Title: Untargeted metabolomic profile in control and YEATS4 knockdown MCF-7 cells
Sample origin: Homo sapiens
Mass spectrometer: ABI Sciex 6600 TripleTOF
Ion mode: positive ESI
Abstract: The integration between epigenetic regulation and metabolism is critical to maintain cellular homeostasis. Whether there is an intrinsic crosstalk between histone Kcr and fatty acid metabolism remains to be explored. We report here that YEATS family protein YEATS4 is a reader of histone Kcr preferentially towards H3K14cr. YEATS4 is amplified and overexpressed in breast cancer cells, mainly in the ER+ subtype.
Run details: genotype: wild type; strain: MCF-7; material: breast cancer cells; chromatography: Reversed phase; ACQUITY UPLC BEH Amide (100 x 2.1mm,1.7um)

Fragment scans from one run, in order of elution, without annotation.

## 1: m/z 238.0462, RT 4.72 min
(156.041 1000)
(142.090 862)
(229.164 823)
(56.966 691)
(70.066 307)
(126.024 307)
(110.032 246)
(124.078 246)
(83.978 184)
(94.000 184)

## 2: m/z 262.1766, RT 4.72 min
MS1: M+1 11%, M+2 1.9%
(85.032 1000)
(103.043 109)
(101.061 72)
(60.082 39)
(144.104 28)
(159.072 27)
(57.034 22)

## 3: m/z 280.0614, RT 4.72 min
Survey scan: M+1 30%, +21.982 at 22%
(150.031 1000)
(98.978 981)
(147.988 894)
(206.016 748)
(149.029 625)
(85.030 466)
(220.037 452)
(147.017 386)
(57.072 287)
(101.061 287)

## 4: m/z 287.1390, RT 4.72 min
(110.072 1000)
(156.038 1000)
(170.051 800)
(214.098 600)
(72.963 400)
(84.052 400)
(86.096 400)
(98.982 400)
(124.011 400)
(147.983 400)

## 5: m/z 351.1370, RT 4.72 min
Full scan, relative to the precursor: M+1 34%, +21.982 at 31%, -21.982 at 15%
(220.035 1000)
(147.995 169)
(176.048 169)
(184.053 169)
(238.052 169)
(333.123 169)
(56.968 85)
(95.100 85)
(99.066 85)
(102.096 85)

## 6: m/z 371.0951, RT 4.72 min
(111.049 1000)
(129.062 750)
(196.078 750)
(371.097 750)
(87.056 500)
(239.988 500)
(267.011 500)
(272.034 500)
(286.043 500)
(290.036 500)

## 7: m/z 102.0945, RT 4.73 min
(58.067 1000)
(41.043 105)
(43.019 105)
(46.996 105)
(55.958 105)
(59.076 105)
(60.046 105)
(74.009 105)
(42.041 53)
(44.051 53)

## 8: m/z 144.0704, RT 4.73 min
(84.081 1000)
(58.978 167)
(56.050 125)
(58.066 125)
(70.066 83)
(75.947 83)
(98.061 83)
(102.970 83)
(43.956 42)
(66.098 42)

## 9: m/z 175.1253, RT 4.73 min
(70.068 1000)
(72.083 150)
(60.057 116)
(116.076 65)
(88.025 49)
(130.101 49)
(43.056 33)
(55.055 33)
(58.997 33)
(68.050 33)

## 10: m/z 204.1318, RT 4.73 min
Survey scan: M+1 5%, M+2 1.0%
(85.032 1000)
(60.082 42)

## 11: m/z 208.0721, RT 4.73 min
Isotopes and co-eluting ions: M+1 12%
(85.030 1000)
(60.082 53)
(98.061 31)

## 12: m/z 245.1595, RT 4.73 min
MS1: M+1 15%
(70.064 1000)
(245.156 845)
(140.075 287)
(58.066 195)
(100.081 195)
(102.970 195)
(60.081 156)
(114.056 156)
(67.983 117)
(142.040 117)

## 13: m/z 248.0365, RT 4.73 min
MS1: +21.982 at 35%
(81.997 1000)
(56.965 500)
(102.956 500)
(114.059 500)
(137.077 500)
(139.992 500)
(142.008 500)
(188.021 500)
(245.160 500)
(64.019 250)

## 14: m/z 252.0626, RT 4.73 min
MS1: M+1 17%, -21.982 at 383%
(56.965 1000)
(124.048 1000)
(43.017 666)
(45.045 666)
(82.089 666)
(98.982 666)
(108.011 666)
(140.043 666)
(155.119 666)
(170.064 666)

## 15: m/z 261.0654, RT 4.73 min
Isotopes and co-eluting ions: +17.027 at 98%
(98.978 1000)
(206.022 612)
(132.998 490)
(147.990 367)
(56.967 245)
(99.981 245)
(147.013 245)
(173.992 245)
(176.043 245)
(192.035 245)

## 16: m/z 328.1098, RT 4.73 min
(214.961 1000)
(170.057 841)
(156.041 806)
(150.059 708)
(287.140 607)
(191.115 364)
(98.987 243)
(122.062 243)
(134.066 243)
(139.006 243)

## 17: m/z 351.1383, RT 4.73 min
(220.036 1000)
(131.057 347)
(147.993 347)
(150.060 347)
(176.045 347)
(297.837 347)
(49.936 174)
(70.981 174)
(75.054 174)
(132.022 174)

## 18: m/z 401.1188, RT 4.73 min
(169.101 1000)
(220.034 422)
(70.068 244)
(86.096 183)
(141.103 183)
(401.116 183)
(157.145 122)
(252.784 122)
(253.126 122)
(282.187 122)

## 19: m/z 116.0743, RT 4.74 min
(70.069 1000)
(55.049 250)
(59.059 250)
(40.009 214)
(40.947 214)
(42.035 214)
(43.054 214)
(44.054 214)
(44.984 214)
(46.005 214)

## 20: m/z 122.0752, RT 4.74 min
(42.034 1000)
(49.017 500)
(77.035 500)
(103.100 500)
(41.056 428)
(43.027 428)
(46.031 428)
(49.995 428)
(54.039 428)
(55.058 428)

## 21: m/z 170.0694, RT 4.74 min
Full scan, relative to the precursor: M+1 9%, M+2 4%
(139.047 1000)
(65.041 252)
(70.996 201)
(124.086 201)
(170.068 201)
(107.073 151)
(135.066 151)
(138.040 151)
(152.054 151)
(93.058 101)

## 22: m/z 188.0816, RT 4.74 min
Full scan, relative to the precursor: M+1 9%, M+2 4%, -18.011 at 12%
(139.049 1000)
(170.068 855)
(152.057 762)
(99.029 371)
(140.057 318)
(72.083 220)
(107.076 220)
(58.997 176)
(56.965 132)
(65.041 132)

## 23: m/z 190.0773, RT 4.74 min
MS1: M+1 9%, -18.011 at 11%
(86.098 1000)
(141.053 667)
(170.060 667)
(56.050 333)
(60.045 333)
(63.985 333)
(84.081 333)
(101.028 333)
(114.090 333)
(118.075 333)

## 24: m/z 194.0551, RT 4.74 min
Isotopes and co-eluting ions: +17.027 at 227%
(100.029 1000)
(112.025 1000)
(74.007 500)
(85.011 500)
(130.034 500)
(148.046 500)
(45.034 250)
(57.037 250)
(58.999 250)
(69.068 250)

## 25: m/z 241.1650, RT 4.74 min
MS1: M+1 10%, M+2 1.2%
(241.163 1000)
(58.066 196)
(98.976 181)
(84.084 117)
(196.105 66)
(128.110 54)
(70.067 36)
(144.107 27)
(168.107 25)
(98.097 16)

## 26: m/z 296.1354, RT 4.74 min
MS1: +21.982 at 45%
(241.165 1000)
(98.978 178)
(58.064 88)
(84.083 88)
(196.103 70)
(128.112 53)
(136.075 53)
(149.031 53)
(59.051 35)
(87.046 35)

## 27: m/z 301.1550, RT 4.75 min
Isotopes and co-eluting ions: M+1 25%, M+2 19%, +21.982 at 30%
(130.943 1000)
(170.053 1000)
(242.004 1000)
(95.086 500)
(97.137 500)
(98.979 500)
(118.891 500)
(136.075 500)
(140.053 500)
(149.034 500)

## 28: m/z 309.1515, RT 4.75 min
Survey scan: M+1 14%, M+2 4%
(170.068 1000)
(122.075 452)
(188.080 391)
(81.047 51)
(140.057 44)

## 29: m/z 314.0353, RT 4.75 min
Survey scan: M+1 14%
(170.068 1000)
(188.079 523)
(122.076 483)
(156.038 333)
(214.959 189)
(273.115 122)
(98.975 73)
(56.966 49)
(84.968 49)
(139.008 49)

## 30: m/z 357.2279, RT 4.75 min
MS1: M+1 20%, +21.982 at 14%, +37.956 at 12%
(70.068 1000)
(98.976 667)
(214.959 667)
(254.017 667)
(272.027 667)
(42.062 333)
(86.064 333)
(156.038 333)
(169.131 333)
(172.954 333)

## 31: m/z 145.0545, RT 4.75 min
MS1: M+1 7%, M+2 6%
(62.931 1000)
(85.087 400)
(131.961 400)
(43.021 200)
(56.054 200)
(58.066 200)
(81.049 200)
(40.934 171)
(41.040 171)
(42.029 171)

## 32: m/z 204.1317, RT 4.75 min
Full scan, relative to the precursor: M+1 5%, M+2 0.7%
(85.037 1000)
(60.083 97)
(43.019 28)
(57.035 27)
(144.107 25)

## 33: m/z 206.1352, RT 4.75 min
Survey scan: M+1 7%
(85.030 1000)
(87.035 163)
(86.034 105)
(60.082 55)
(57.034 25)

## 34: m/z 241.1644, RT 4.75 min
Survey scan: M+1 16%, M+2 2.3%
(241.165 1000)
(58.066 159)
(98.978 157)
(84.082 120)
(196.105 68)
(128.112 52)
(70.066 28)
(98.099 18)
(144.104 17)
(168.107 10)

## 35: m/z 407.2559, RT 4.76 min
(204.131 1000)
(85.029 100)
(145.055 60)
(60.082 39)
(241.163 37)

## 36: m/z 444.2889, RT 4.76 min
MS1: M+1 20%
(204.129 1000)
(241.163 73)
(85.029 56)
(145.052 29)

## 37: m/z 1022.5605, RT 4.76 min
(1022.557 1000)
(204.129 406)
(79.971 162)
(367.047 162)
(750.133 162)
(809.608 162)
(954.659 162)
(194.893 81)
(209.035 81)
(212.918 81)

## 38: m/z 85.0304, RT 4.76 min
(45.001 1000)
(42.036 667)
(85.032 667)
(43.037 333)
(57.036 333)
(68.052 333)
(41.069 286)
(44.016 286)
(46.993 286)
(47.898 286)

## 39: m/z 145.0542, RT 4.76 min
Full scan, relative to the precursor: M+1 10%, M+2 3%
(62.931 1000)
(85.029 1000)
(44.014 333)
(56.058 333)
(84.082 333)
(103.959 333)
(42.017 286)
(42.979 286)
(43.906 286)
(44.955 286)

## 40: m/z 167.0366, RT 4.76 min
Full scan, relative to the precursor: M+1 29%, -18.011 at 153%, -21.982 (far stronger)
(121.086 1000)
(104.061 485)
(84.998 425)
(113.006 305)
(103.058 145)
(120.088 93)
(94.072 74)
(41.007 56)
(79.055 56)
(92.062 56)

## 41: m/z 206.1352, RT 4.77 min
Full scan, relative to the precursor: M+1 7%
(85.030 1000)
(87.035 879)
(86.034 527)
(60.082 124)
(83.000 34)
(146.110 34)
(57.034 30)
(61.086 27)
(43.019 23)
(144.106 21)

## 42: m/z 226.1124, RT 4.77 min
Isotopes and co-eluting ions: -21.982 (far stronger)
(85.029 1000)
(87.034 615)
(102.970 299)
(102.012 190)
(83.998 143)
(86.036 143)
(111.004 143)
(112.010 143)
(120.058 143)
(60.084 95)

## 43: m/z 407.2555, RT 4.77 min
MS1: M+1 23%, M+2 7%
(204.131 1000)
(85.030 102)
(145.054 49)
(60.083 23)

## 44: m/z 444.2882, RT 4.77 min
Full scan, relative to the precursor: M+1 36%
(204.131 1000)
(241.168 80)
(85.032 61)
(145.052 51)
(60.084 20)

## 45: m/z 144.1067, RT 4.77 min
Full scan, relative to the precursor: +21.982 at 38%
(84.082 1000)
(58.066 276)
(58.980 112)
(85.033 112)
(102.969 89)
(57.036 67)
(75.947 67)
(43.956 45)
(46.054 45)
(60.958 45)

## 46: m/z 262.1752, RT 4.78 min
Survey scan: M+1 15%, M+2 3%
(85.030 1000)
(59.050 90)
(60.082 55)
(145.054 46)
(262.174 44)
(144.106 32)

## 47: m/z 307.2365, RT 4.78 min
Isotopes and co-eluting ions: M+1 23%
(104.110 1000)
(85.029 59)

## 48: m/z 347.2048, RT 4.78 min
(86.098 1000)
(287.140 97)
(104.108 78)
(115.053 78)
(87.056 59)
(98.983 59)
(156.041 59)
(215.144 59)
(216.061 59)
(102.056 39)

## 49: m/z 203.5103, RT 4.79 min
(85.032 1000)
(60.083 41)

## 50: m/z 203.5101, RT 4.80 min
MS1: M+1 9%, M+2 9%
(85.032 1000)
(60.083 42)

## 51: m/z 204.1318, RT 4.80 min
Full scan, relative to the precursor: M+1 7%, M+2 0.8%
(85.036 1000)
(60.083 88)
(43.019 24)
(57.035 22)
(144.107 22)

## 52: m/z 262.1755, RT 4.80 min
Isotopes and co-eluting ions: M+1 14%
(85.030 1000)
(60.082 45)
(59.050 29)
(144.106 27)
(145.050 26)
(262.174 20)

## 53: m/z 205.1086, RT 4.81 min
(85.030 1000)
(86.034 712)
(60.082 87)
(100.024 59)
(43.019 24)
(61.086 24)
(57.034 21)

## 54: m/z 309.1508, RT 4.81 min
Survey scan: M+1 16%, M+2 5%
(170.070 1000)
(122.075 466)
(188.081 401)
(140.058 34)
(81.047 32)

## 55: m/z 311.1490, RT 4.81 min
(172.066 1000)
(122.073 851)
(190.075 508)
(170.068 468)
(171.072 194)
(188.077 193)
(123.080 110)
(189.080 97)
(81.047 84)
(142.053 53)

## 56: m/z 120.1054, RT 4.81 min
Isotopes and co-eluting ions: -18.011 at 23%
(58.066 1000)
(102.095 967)
(59.075 582)
(43.020 139)
(103.058 130)
(77.041 125)
(60.082 87)
(91.056 78)
(55.058 30)
(61.028 30)

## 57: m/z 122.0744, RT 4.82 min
(58.066 1000)
(59.073 1000)
(102.098 1000)
(57.035 600)
(42.034 400)
(77.040 400)
(50.013 200)
(56.051 200)
(60.077 200)
(77.921 200)

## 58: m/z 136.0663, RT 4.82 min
(91.056 1000)
(119.040 885)
(136.066 381)
(65.042 152)
(107.054 124)
(67.031 74)
(92.025 74)
(94.044 74)
(109.013 74)
(74.990 50)

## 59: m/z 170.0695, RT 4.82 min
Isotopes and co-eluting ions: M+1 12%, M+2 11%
(139.047 1000)
(152.059 238)
(170.068 191)
(138.043 130)
(99.028 106)
(97.016 105)
(135.066 100)
(65.040 96)
(124.091 83)
(58.993 62)

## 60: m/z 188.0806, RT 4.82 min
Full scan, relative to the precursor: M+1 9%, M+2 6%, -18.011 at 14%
(170.068 1000)
(139.047 964)
(152.059 579)
(107.074 455)
(140.055 398)
(99.030 274)
(72.083 177)
(58.996 162)
(100.080 93)
(106.069 78)

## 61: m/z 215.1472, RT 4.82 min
(72.082 1000)
(98.975 129)
(70.064 61)
(154.934 32)
(112.926 24)

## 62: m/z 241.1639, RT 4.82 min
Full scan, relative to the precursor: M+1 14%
(241.163 1000)
(98.978 590)
(58.065 233)
(84.082 126)
(196.105 87)
(128.109 63)
(70.068 40)
(168.107 25)
(144.102 22)
(98.098 21)

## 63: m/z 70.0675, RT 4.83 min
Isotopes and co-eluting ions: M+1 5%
(70.068 1000)
(68.050 157)
(41.041 147)
(43.055 74)
(42.035 39)
(53.041 31)
(44.052 23)
(54.035 15)
(40.029 7)
(44.980 7)

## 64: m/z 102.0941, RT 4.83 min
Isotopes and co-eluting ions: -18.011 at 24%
(58.067 1000)
(59.074 100)
(70.067 85)
(41.042 46)
(42.035 46)
(43.019 46)
(46.995 31)
(60.956 31)
(72.048 31)
(102.092 31)

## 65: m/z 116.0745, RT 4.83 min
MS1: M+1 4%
(70.067 1000)

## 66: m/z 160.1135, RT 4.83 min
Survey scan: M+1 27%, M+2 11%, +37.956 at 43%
(70.067 1000)
(46.066 25)

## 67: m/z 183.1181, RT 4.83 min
(92.059 1000)
(137.109 744)
(120.057 708)
(124.052 590)
(91.057 373)
(183.116 362)
(96.055 310)
(100.975 214)
(95.054 157)
(123.047 157)

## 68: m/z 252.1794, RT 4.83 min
(252.177 1000)
(56.967 500)
(95.054 500)
(96.057 500)
(101.062 500)
(106.000 500)
(137.114 500)
(140.044 500)
(170.061 500)
(183.111 500)

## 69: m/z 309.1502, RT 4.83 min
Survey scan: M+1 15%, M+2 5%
(170.070 1000)
(188.081 436)
(122.075 403)
(81.047 38)
(140.059 37)

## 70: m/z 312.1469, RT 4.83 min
(170.072 1000)
(188.081 734)
(122.073 491)
(271.103 242)
(154.024 133)
(173.068 132)
(156.038 83)
(140.055 80)
(172.066 72)
(214.961 57)

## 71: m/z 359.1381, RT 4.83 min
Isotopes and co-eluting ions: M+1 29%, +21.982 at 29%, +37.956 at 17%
(359.134 1000)
(116.073 413)
(160.034 413)
(70.066 275)
(154.018 275)
(222.082 275)
(235.889 275)
(240.119 275)
(257.981 275)
(281.083 275)

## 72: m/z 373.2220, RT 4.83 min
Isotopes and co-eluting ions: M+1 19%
(155.086 1000)
(70.064 818)
(86.099 667)
(160.041 477)
(127.089 358)
(157.102 239)
(171.114 239)
(268.179 239)
(111.032 119)
(116.073 119)

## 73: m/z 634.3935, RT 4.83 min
(634.390 1000)
(518.086 100)
(617.363 100)
(70.070 50)
(86.077 50)
(132.086 50)
(160.039 50)
(205.883 50)
(215.128 50)
(218.119 50)

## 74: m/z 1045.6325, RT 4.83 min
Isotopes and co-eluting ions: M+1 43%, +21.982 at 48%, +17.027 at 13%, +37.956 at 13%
(1045.647 1000)
(634.404 109)
(692.749 73)
(810.977 73)
(913.552 73)
(61.907 36)
(136.926 36)
(156.066 36)
(182.218 36)
(215.074 36)

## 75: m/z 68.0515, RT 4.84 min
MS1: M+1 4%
(68.051 1000)
(41.041 694)
(40.335 174)
(42.039 174)
(44.600 174)
(47.991 174)
(56.300 174)
(62.396 174)
(43.010 149)
(45.018 149)

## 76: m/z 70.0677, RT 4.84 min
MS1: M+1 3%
(70.067 1000)
(43.055 128)
(68.052 110)
(41.040 91)
(42.035 33)
(53.039 29)
(44.051 25)
(51.023 7)
(54.011 7)

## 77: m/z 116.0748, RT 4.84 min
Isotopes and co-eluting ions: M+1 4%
(70.070 1000)
(43.055 32)
(68.051 23)

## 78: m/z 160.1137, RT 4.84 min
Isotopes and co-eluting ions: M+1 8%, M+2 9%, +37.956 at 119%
(70.067 1000)

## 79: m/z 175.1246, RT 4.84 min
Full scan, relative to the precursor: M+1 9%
(70.067 1000)
(60.058 104)
(116.075 62)
(71.062 42)
(72.087 42)
(87.890 42)
(113.069 42)
(43.031 21)
(43.962 21)
(47.936 21)

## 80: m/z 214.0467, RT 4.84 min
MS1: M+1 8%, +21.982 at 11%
(98.978 1000)
(70.067 298)
(136.010 48)
(105.997 44)
(54.987 37)
(56.965 30)
(72.959 30)
(154.025 30)

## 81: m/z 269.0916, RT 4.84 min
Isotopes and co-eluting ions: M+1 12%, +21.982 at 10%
(154.022 1000)
(136.010 549)
(70.066 528)
(269.091 234)
(56.965 184)
(72.961 140)
(105.995 105)
(172.031 103)
(98.976 102)
(152.011 97)

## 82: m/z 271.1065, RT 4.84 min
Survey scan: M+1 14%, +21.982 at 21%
(154.018 1000)
(136.015 427)
(56.966 342)
(98.979 342)
(70.067 256)
(156.041 256)
(271.103 256)
(105.998 171)
(112.012 171)
(152.009 171)

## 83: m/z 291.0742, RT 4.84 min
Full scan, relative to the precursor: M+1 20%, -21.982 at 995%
(291.076 1000)
(98.971 500)
(116.067 500)
(138.032 500)
(141.068 500)
(153.909 500)
(177.036 500)
(201.070 500)
(222.124 500)
(233.880 500)

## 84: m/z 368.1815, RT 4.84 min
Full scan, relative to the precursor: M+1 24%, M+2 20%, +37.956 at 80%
(253.111 1000)
(235.096 113)
(271.129 73)
(70.067 57)
(116.070 54)
(207.105 35)
(138.047 26)
(189.096 26)

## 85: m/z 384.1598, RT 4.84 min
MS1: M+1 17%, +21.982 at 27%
(269.089 1000)
(154.024 79)
(116.073 47)
(287.102 42)
(251.078 21)
(70.068 21)
(136.008 20)

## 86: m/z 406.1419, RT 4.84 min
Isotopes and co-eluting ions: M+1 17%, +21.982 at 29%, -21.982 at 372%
(291.073 1000)
(269.094 366)
(116.073 47)
(287.112 47)
(309.087 47)
(154.022 36)
(70.063 24)
(174.098 24)
(194.019 24)
(241.270 24)

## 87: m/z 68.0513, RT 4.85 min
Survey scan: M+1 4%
(68.053 1000)
(41.040 881)
(42.033 142)
(54.119 142)
(40.014 122)
(43.960 122)
(44.064 122)
(47.046 122)
(48.043 122)
(49.991 122)

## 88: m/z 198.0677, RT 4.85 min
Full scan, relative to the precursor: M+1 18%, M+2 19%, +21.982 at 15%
(98.978 1000)
(70.066 747)
(54.984 134)
(152.059 134)
(83.000 67)
(107.050 67)
(43.059 34)
(71.959 34)
(96.043 34)
(97.004 34)

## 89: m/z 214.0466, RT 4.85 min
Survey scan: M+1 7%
(98.978 1000)
(70.067 316)
(136.010 84)
(105.997 65)
(54.987 61)
(56.964 46)
(152.005 43)
(154.025 36)
(71.955 36)

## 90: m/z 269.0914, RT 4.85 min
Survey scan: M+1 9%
(154.020 1000)
(136.012 540)
(70.066 510)
(152.007 208)
(105.998 186)
(269.091 170)
(172.035 142)
(56.964 117)
(98.978 109)
(138.029 63)

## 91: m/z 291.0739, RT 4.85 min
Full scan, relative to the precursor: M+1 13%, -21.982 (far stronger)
(154.027 1000)
(70.067 500)
(72.959 500)
(116.075 500)
(136.013 500)
(152.004 500)
(172.036 500)
(194.013 500)
(269.098 500)
(50.035 250)

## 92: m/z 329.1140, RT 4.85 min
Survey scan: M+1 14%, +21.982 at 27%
(214.047 1000)
(269.091 540)
(154.024 450)
(98.976 210)
(70.065 155)
(168.036 121)
(136.013 64)
(172.036 64)
(251.089 64)
(287.107 64)

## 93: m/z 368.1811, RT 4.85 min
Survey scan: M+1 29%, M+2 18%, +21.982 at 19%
(253.115 1000)
(235.104 125)
(271.126 69)
(269.094 59)
(116.073 36)
(207.105 36)
(214.043 36)
(70.070 29)
(189.094 22)

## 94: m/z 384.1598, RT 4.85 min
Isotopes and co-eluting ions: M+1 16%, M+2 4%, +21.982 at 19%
(269.091 1000)
(154.024 99)
(287.100 49)
(116.073 47)
(70.067 34)
(253.117 29)
(251.082 24)
(223.087 22)

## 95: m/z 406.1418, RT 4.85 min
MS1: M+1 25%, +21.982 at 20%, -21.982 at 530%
(291.073 1000)
(269.091 405)
(309.084 102)
(116.073 44)
(154.024 44)
(287.105 44)
(275.098 35)
(251.080 26)

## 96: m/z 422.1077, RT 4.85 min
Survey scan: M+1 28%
(291.071 1000)
(307.096 251)
(325.061 251)
(116.073 125)
(237.992 125)
(288.079 125)
(289.106 125)
(315.033 125)
(57.070 63)
(70.070 63)

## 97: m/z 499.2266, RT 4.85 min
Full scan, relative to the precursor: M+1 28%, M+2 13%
(269.096 1000)
(384.161 246)
(287.105 91)
(422.118 47)
(160.039 31)
(356.263 31)

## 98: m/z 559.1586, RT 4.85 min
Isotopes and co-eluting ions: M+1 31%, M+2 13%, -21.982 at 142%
(384.159 1000)
(559.155 787)
(269.094 479)
(160.039 62)
(287.105 62)
(422.089 62)
(138.055 41)
(283.752 41)
(400.110 41)
(441.517 41)

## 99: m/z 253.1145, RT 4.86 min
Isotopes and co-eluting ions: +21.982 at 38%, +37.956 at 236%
(56.964 1000)
(70.067 1000)
(154.022 1000)
(189.096 1000)
(118.899 500)
(136.012 500)
(151.094 500)
(161.989 500)
(174.911 500)
(194.003 500)

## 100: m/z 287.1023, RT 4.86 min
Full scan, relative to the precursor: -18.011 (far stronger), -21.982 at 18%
(269.091 1000)
(116.072 750)
(154.022 750)
(70.067 500)
(136.015 500)
(144.172 500)
(152.004 500)
(74.091 250)
(107.899 250)
(110.076 250)
